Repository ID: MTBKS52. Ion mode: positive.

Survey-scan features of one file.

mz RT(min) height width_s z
158.961 0.46 7.0e1 20 -
213.913 0.70 2.9e2 4 -
200.971 0.70 2.2e2 4 -
638.870 0.70 1.5e2 3 -
669.826 0.70 1.4e2 3 -
184.959 0.70 1.2e2 4 -
639.877 0.70 1.1e2 3 -
299.899 0.70 1.1e2 3 -
642.861 0.70 1.1e2 3 -
231.922 0.70 1.0e2 3 1
183.962 0.70 1.0e2 3 -
129.034 0.70 8.1e1 4 -
415.871 0.70 7.9e1 4 -
524.895 0.70 6.1e1 3 -
109.999 0.71 7.6e2 3 -
223.985 0.71 3.9e2 4 -
182.959 0.71 3.5e2 4 -
112.006 0.71 2.7e2 5 1
254.939 0.71 2.4e2 4 -
640.876 0.71 1.8e2 2 -
413.876 0.71 1.6e2 3 -
114.986 0.71 1.4e2 4 1
382.925 0.71 1.4e2 3 -
671.825 0.71 1.3e2 3 -
128.019 0.71 1.2e2 5 -
641.869 0.71 1.2e2 3 -
670.826 0.71 1.2e2 2 -
268.944 0.71 1.1e2 4 -
444.829 0.71 8.4e1 4 -
383.922 0.71 7.4e1 4 -
244.872 0.71 6.1e1 3 -
215.914 0.71 6.0e1 4 -
140.959 0.72 3.0e2 5 -
111.009 0.72 2.6e2 4 -
225.986 0.72 1.3e2 4 1
112.966 0.72 1.3e2 4 -
151.034 0.72 1.1e2 5 -
255.941 0.72 7.7e1 4 -
201.973 0.72 7.7e1 4 -
510.775 0.77 7.5e1 3 -
276.867 0.77 6.7e1 3 -
526.748 0.78 4.5e2 3 -
274.870 0.78 3.1e2 4 -
694.666 0.78 1.4e2 3 -
778.629 0.78 1.4e2 2 -
1048.483 0.78 1.2e2 3 -
190.912 0.78 1.2e2 3 -
780.622 0.78 1.1e2 3 -
1116.456 0.78 1.0e2 3 -
1124.447 0.78 7.7e1 3 -
1368.347 0.78 7.5e1 3 -
882.558 0.78 6.6e1 2 -
955.530 0.78 5.8e1 2 -
290.840 0.79 3.1e3 4 -
542.717 0.79 1.5e3 3 1
458.760 0.79 1.2e3 3 1
292.842 0.79 1.1e3 4 -
442.787 0.79 3.3e2 3 -
626.682 0.79 2.4e2 2 -
710.642 0.79 2.1e2 3 -
528.744 0.79 2.1e2 5 -
794.602 0.79 2.0e2 3 -
878.566 0.79 1.6e2 3 -
962.516 0.79 1.6e2 3 -
294.842 0.79 1.4e2 3 -
610.706 0.79 1.3e2 3 -
864.590 0.79 1.1e2 2 -
358.831 0.79 1.0e2 3 -
1218.395 0.79 6.2e1 3 -
206.876 0.79 1.8e3 2 -
122.920 0.79 1.0e3 3 -
208.883 0.79 6.1e2 3 -
124.923 0.79 2.1e2 4 -
548.686 0.79 1.5e2 2 -
462.757 0.79 1.2e2 3 -
1298.382 0.79 6.5e1 5 -
212.846 0.81 3.4e2 4 -
185.030 0.82 8.3e2 2 -
175.116 0.82 3.0e2 2 -
171.015 0.82 2.1e2 2 -
184.070 0.83 8.9e1 3 -
105.111 0.83 8.1e1 3 -
104.103 0.84 4.6e2 5 -
147.074 0.84 4.0e2 4 -
305.132 0.84 1.5e2 2 -
130.044 0.85 5.0e2 3 -
186.017 0.85 1.0e2 2 -
148.055 0.85 5.9e2 5 -
104.070 0.85 1.7e2 2 -
102.053 0.85 1.3e2 4 -
215.018 0.87 6.6e1 4 -
219.023 0.88 1.4e2 4 -
455.107 0.90 4.7e2 3 -
138.050 0.90 3.6e2 3 -
265.013 0.91 6.0e1 8 -
116.067 0.92 3.6e2 2 -
111.043 0.92 9.3e1 2 -
427.091 0.92 8.5e1 3 -
247.042 0.92 8.2e1 2 -
490.170 0.93 1.9e2 4 1
193.066 0.93 8.0e1 4 -
161.088 0.93 6.6e1 7 -
543.119 0.94 1.1e3 4 1
382.074 0.94 7.0e2 7 -
335.059 0.94 3.6e2 2 -
145.047 0.94 2.3e2 3 -
685.225 0.94 1.7e2 3 -
361.132 0.94 1.6e2 3 -
163.058 0.94 1.3e2 3 -
867.236 0.94 1.1e2 3 -
384.078 0.94 8.4e1 7 -
325.105 0.95 7.8e2 3 -
343.119 0.95 4.5e2 2 -
276.115 0.95 4.0e2 3 -
127.036 0.95 3.8e2 3 -
289.087 0.95 1.7e2 2 -
523.176 0.95 1.5e2 3 -
123.055 0.95 1.2e2 3 -
109.027 0.95 7.0e1 3 -
348.063 0.96 6.1e2 3 -
738.137 0.96 1.5e2 5 1
1065.289 0.96 1.5e2 3 1
712.184 0.96 1.2e2 4 1
484.110 0.96 1.1e2 3 1
489.182 0.96 9.3e1 4 -
1407.400 0.96 9.2e1 3 1
883.237 0.96 7.8e1 3 -
783.204 0.96 6.1e1 3 -
381.057 0.96 2.8e3 5 -
383.074 0.96 5.2e2 7 -
365.099 0.96 3.5e2 5 -
723.183 0.96 3.1e2 4 1
541.125 0.96 1.2e2 4 2
476.156 0.96 1.0e2 5 -
576.091 0.96 9.2e1 4 -
414.041 0.96 6.2e1 4 -
396.033 0.97 9.0e1 6 -
516.994 1.00 7.5e1 6 -
460.197 1.01 9.5e1 3 -
118.086 1.01 9.1e1 5 -
277.030 1.09 6.9e1 4 -
277.097 1.24 5.9e1 3 -
118.084 1.29 1.5e2 3 1
348.061 1.30 7.7e2 3 -
484.110 1.30 1.6e2 3 -
219.096 1.30 6.3e1 2 -
150.056 1.43 1.4e2 6 -
133.032 1.43 9.1e1 4 -
113.022 1.48 7.4e1 3 -
462.973 1.48 7.0e1 2 -
169.012 1.49 2.1e2 4 -
337.086 1.50 2.1e2 3 1
129.017 1.51 2.2e2 3 -
393.975 1.51 2.2e2 3 -
139.002 1.51 1.9e2 3 -
322.080 1.51 8.6e1 6 -
157.010 1.51 6.8e1 5 -
111.007 1.51 6.4e1 3 -
130.047 1.62 5.8e1 4 -
141.958 1.71 6.9e1 22 -
123.042 1.72 2.3e2 8 -
165.052 1.72 2.2e2 9 -
322.080 1.82 2.5e2 4 2
330.055 1.82 1.3e2 5 -
643.159 1.82 9.3e1 4 1
330.058 1.83 1.3e2 4 -
113.032 1.84 9.3e1 4 -
165.052 1.88 3.5e2 3 1
182.076 1.89 5.2e2 4 -
307.073 1.89 3.6e2 5 2
613.150 1.89 3.0e2 4 1
136.073 1.89 1.9e2 3 -
484.104 1.89 1.1e2 2 -
308.082 1.89 9.2e1 5 -
147.042 1.89 8.7e1 4 -
183.084 1.89 8.1e1 4 -
123.043 1.89 7.1e1 3 -
130.049 1.89 6.3e1 12 -
346.052 1.89 1.7e2 2 -
101.022 1.89 1.3e2 4 -
407.992 1.89 9.9e1 3 -
132.099 1.96 2.9e2 3 1
348.066 1.96 2.5e2 3 1
136.059 1.99 3.1e2 3 -
132.097 2.05 4.8e2 3 -
133.106 2.05 6.5e1 2 -
152.055 2.05 1.2e2 3 -
158.962 2.09 7.0e1 12 1
229.153 2.16 9.1e1 2 -
141.959 2.22 5.8e1 31 -
167.090 2.56 8.4e1 4 -
120.078 2.57 3.8e2 3 -
158.960 2.63 7.5e1 33 -
220.115 2.71 2.4e2 2 -
219.048 2.79 1.1e2 2 -
113.964 2.81 6.1e1 49 -
203.138 2.86 6.1e1 3 -
474.167 2.93 2.8e2 3 -
113.963 2.98 5.9e1 12 -
501.110 3.07 8.3e1 3 -
448.189 3.15 3.4e2 3 1
113.963 3.20 5.8e1 16 -
188.066 3.21 4.3e2 3 -
205.094 3.21 2.0e2 3 -
189.074 3.21 5.9e1 3 -
231.165 3.36 1.2e2 4 -
438.184 3.58 7.0e1 3 -
581.134 3.62 3.9e3 3 1
1161.261 3.62 8.2e1 3 -
580.123 3.63 8.8e1 3 -
613.136 3.63 6.9e1 5 -
113.964 3.76 6.3e1 18 1
595.152 3.79 9.9e1 3 1
634.052 3.80 6.5e1 7 -
582.141 3.81 2.1e3 4 1
580.129 3.81 1.9e2 4 -
1161.267 3.81 1.5e2 2 -
563.124 3.81 1.4e2 6 -
1214.181 3.81 8.8e1 4 1
608.100 3.81 8.4e1 6 2
597.134 3.81 5.9e1 4 -
613.129 3.81 1.6e2 4 1
1162.286 3.81 7.4e1 3 -
408.170 3.86 6.9e1 3 -
245.183 3.87 8.3e1 2 -
565.139 3.90 3.5e3 3 1
547.134 3.91 1.0e2 2 -
209.153 3.92 6.2e1 3 -
612.152 3.94 2.1e3 3 1
449.101 3.94 1.8e2 3 1
610.141 3.94 1.7e2 3 -
664.063 3.94 1.4e2 4 -
665.066 3.94 1.4e2 3 -
643.139 3.94 1.2e2 3 -
1274.198 3.94 8.8e1 3 -
1221.292 3.94 8.0e1 2 -
422.159 3.99 5.8e1 4 -
595.162 4.01 1.1e2 3 -
337.053 4.03 1.0e2 4 -
547.133 4.07 2.0e2 3 -
618.055 4.07 8.1e1 3 1
587.128 4.07 6.3e1 3 -
566.145 4.08 2.3e3 3 1
1129.289 4.08 9.6e1 2 -
956.104 4.08 6.4e1 3 1
340.069 4.10 5.3e2 3 1
437.985 4.11 1.0e2 3 -
449.095 4.13 1.6e3 3 -
450.104 4.13 4.3e2 3 1
448.090 4.14 8.4e1 3 -
547.136 4.17 1.4e2 3 -
565.137 4.18 4.0e3 4 1
236.179 4.26 3.1e2 3 -
595.142 4.30 5.7e3 3 -
596.157 4.30 1.9e3 4 1
648.063 4.30 1.5e2 4 -
1243.214 4.30 7.4e1 3 -
433.104 4.30 2.0e2 3 1
649.066 4.30 1.1e2 4 -
480.213 4.35 2.7e2 3 -
757.183 4.40 4.0e3 3 1
595.153 4.40 2.8e2 5 -
565.146 4.40 1.2e2 3 -
179.066 4.41 6.3e1 4 -
787.193 4.42 4.3e3 3 1
482.230 4.42 2.2e2 3 -
626.167 4.43 1.9e3 3 1
463.118 4.44 1.0e2 3 -
535.133 4.46 1.7e2 3 -
480.214 4.46 2.2e2 3 1
482.227 4.52 1.4e2 4 -
683.131 4.53 4.2e2 3 1
595.153 4.56 2.0e2 6 1
433.107 4.57 3.0e2 3 -
757.174 4.59 6.0e1 3 -
581.144 4.63 8.1e1 2 -
669.155 4.65 1.0e2 4 -
311.127 4.66 8.7e1 3 -
520.181 4.66 6.4e1 4 -
503.183 4.67 2.4e2 3 -
757.181 4.68 2.0e2 4 1
787.193 4.68 1.0e2 3 -
463.115 4.73 2.2e2 3 -
449.096 4.74 1.3e3 4 1
655.178 4.75 6.9e1 4 -
339.070 4.77 1.2e2 3 -
479.111 4.78 2.2e2 4 1
321.057 4.79 1.0e2 3 -
801.207 4.85 5.8e3 3 1
741.185 4.87 2.3e3 3 1
493.122 4.87 2.7e2 4 -
177.054 4.87 8.0e1 5 -
771.193 4.88 7.1e3 4 1
331.077 4.88 3.0e2 3 -
655.173 4.92 2.1e2 3 1
515.143 4.96 1.4e2 3 -
579.158 4.97 1.5e2 3 -
639.178 5.04 1.3e3 4 1
609.169 5.07 3.8e2 3 1
577.141 5.11 3.3e2 3 1
625.163 5.12 1.7e2 2 1
741.190 5.14 2.4e2 3 1
317.027 5.15 9.5e1 5 1
787.184 5.15 9.1e1 3 -
595.155 5.15 8.3e1 4 -
801.212 5.16 1.0e2 4 1
771.197 5.18 2.5e2 4 1
433.106 5.22 2.0e2 3 -
158.960 5.22 1.1e2 63 -
353.081 5.25 2.0e2 3 1
113.961 5.25 5.9e1 8 -
860.181 5.27 9.0e1 4 1
494.121 5.30 1.4e3 4 -
985.240 5.30 1.2e3 3 1
588.069 5.30 7.8e1 3 1
495.133 5.31 3.8e2 4 1
331.081 5.31 1.2e2 4 1
1038.152 5.31 1.2e2 3 1
492.116 5.31 1.1e2 4 -
988.240 5.31 6.5e1 3 -
955.230 5.32 1.3e2 3 -
331.075 5.32 8.8e1 4 -
214.177 5.33 1.3e2 3 -
463.112 5.34 1.2e3 4 1
130.966 5.41 6.3e1 50 -
113.964 5.45 6.3e1 79 -
831.212 5.51 2.1e2 5 1
771.198 5.52 8.4e1 3 1
493.125 5.53 2.4e2 4 -
719.202 5.54 3.1e2 4 1
515.144 5.54 1.2e2 4 -
754.234 5.54 6.3e1 4 -
689.195 5.55 3.6e2 4 1
801.207 5.67 1.6e2 4 -
689.193 5.72 4.3e2 4 1
771.199 5.75 8.2e1 4 -
411.036 5.81 1.3e2 4 -
557.152 5.84 1.3e2 4 -
113.963 5.88 6.7e1 47 -
141.958 5.88 5.8e1 47 -
699.176 6.05 1.6e2 4 1
689.195 6.15 1.1e2 6 -
130.966 6.35 6.6e1 76 -
557.154 6.40 2.7e2 5 -
796.245 6.40 1.0e2 5 -
801.199 6.40 6.3e1 5 -
761.214 6.42 4.9e2 5 1
558.158 6.43 8.5e1 5 1
158.960 6.49 1.3e2 75 -
113.963 6.76 6.9e1 26 -
158.960 6.98 1.4e2 102 -
130.966 7.06 6.1e1 23 -
331.074 7.08 6.7e2 6 -
527.146 7.09 1.7e2 6 1
332.078 7.10 1.3e2 3 -
275.196 7.15 4.2e2 6 1
293.208 7.15 2.6e2 4 1
710.352 7.15 1.9e2 5 1
364.128 7.15 1.4e2 6 -
351.211 7.15 1.7e2 6 -
710.357 7.15 1.6e2 5 -
195.135 7.15 1.2e2 5 -
301.069 7.15 9.4e1 4 -
383.152 7.15 6.3e1 7 -
527.149 7.29 1.1e2 2 1
141.958 7.33 6.1e1 44 -
113.964 7.44 6.5e1 28 -
714.386 7.57 1.9e2 6 1
277.213 7.57 1.8e2 4 -
195.136 7.57 1.8e2 7 -
366.143 7.57 8.0e1 6 1
295.222 7.58 2.4e2 7 -
353.225 7.58 1.5e2 7 -
266.060 7.58 8.0e1 6 -
385.162 7.58 7.1e1 4 -
149.132 7.58 7.0e1 7 -
195.134 7.59 1.6e2 5 1
307.084 7.59 7.8e1 6 -
238.063 7.68 1.1e2 7 -
197.151 7.68 1.1e2 8 -
179.139 7.69 3.4e2 7 1
482.225 7.69 2.0e2 5 1
271.081 7.69 6.5e1 3 -
161.130 7.70 2.8e2 6 -
269.081 7.70 1.0e2 6 -
279.089 7.70 9.9e1 5 -
113.963 7.85 6.6e1 30 -
549.294 7.92 1.1e2 6 1
130.966 8.06 6.7e1 121 -
113.963 8.51 6.3e1 91 -
186.955 8.57 5.8e1 3 -
141.959 8.70 5.9e1 20 -
158.960 8.78 1.3e2 86 -
432.231 9.08 2.4e2 11 -
387.172 9.09 6.9e2 9 1
267.122 9.09 5.9e1 8 -
105.067 9.10 8.9e1 3 -
404.201 9.10 8.2e1 4 -
418.216 9.11 1.3e2 10 -
409.157 9.11 9.5e1 5 -
